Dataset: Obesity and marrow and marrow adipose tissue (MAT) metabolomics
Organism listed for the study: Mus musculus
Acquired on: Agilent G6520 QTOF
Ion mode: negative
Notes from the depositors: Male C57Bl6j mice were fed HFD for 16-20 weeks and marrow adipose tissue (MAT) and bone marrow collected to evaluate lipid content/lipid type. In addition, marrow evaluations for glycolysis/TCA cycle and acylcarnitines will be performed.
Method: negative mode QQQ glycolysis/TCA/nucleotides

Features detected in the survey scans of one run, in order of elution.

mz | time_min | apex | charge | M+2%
329.092 | 32.45 | 1.0e3 | - | -
263.057 | 32.45 | 9.5e2 | - | -
250.041 | 32.45 | 9.0e2 | - | -
389.119 | 32.45 | 8.8e2 | - | -
433.300 | 32.47 | 8.8e2 | - | -
463.270 | 32.54 | 1.1e3 | - | -
313.911 | 32.55 | 1.1e3 | - | -
331.105 | 32.55 | 9.9e2 | - | -
276.055 | 32.57 | 1.0e3 | - | -
331.098 | 32.57 | 8.1e2 | - | -
288.069 | 32.59 | 1.2e3 | - | -
529.297 | 32.62 | 9.3e2 | - | -
195.035 | 32.64 | 7.9e2 | - | -
304.063 | 32.64 | 7.9e2 | - | -
488.275 | 32.65 | 8.9e2 | - | -
490.283 | 32.65 | 8.1e2 | - | -
255.825 | 32.67 | 8.5e2 | - | -
250.980 | 32.72 | 1.4e3 | - | -
335.905 | 32.72 | 1.2e3 | - | -
293.893 | 32.72 | 9.9e2 | - | -
119.020 | 32.75 | 1.1e3 | - | -
502.263 | 32.80 | 8.2e2 | - | -
275.107 | 32.82 | 8.2e2 | - | -
444.245 | 32.84 | 8.7e2 | - | -
270.900 | 32.85 | 1.2e3 | - | -
488.279 | 32.85 | 1.0e3 | - | -
263.057 | 32.87 | 9.3e2 | - | -
331.099 | 32.87 | 8.3e2 | - | -
494.970 | 32.87 | 7.8e2 | - | -
157.124 | 32.89 | 8.0e2 | - | -
326.023 | 32.90 | 1.1e3 | - | -
250.041 | 32.92 | 1.0e3 | - | -
515.279 | 32.92 | 9.8e2 | - | -
331.923 | 32.94 | 9.9e2 | - | -
250.982 | 32.94 | 9.6e2 | - | -
285.102 | 32.95 | 1.1e3 | - | -
253.017 | 32.97 | 9.7e2 | - | -
529.289 | 32.99 | 9.6e2 | - | -
281.251 | 33.00 | 8.8e2 | - | -
280.983 | 33.04 | 7.9e2 | - | -
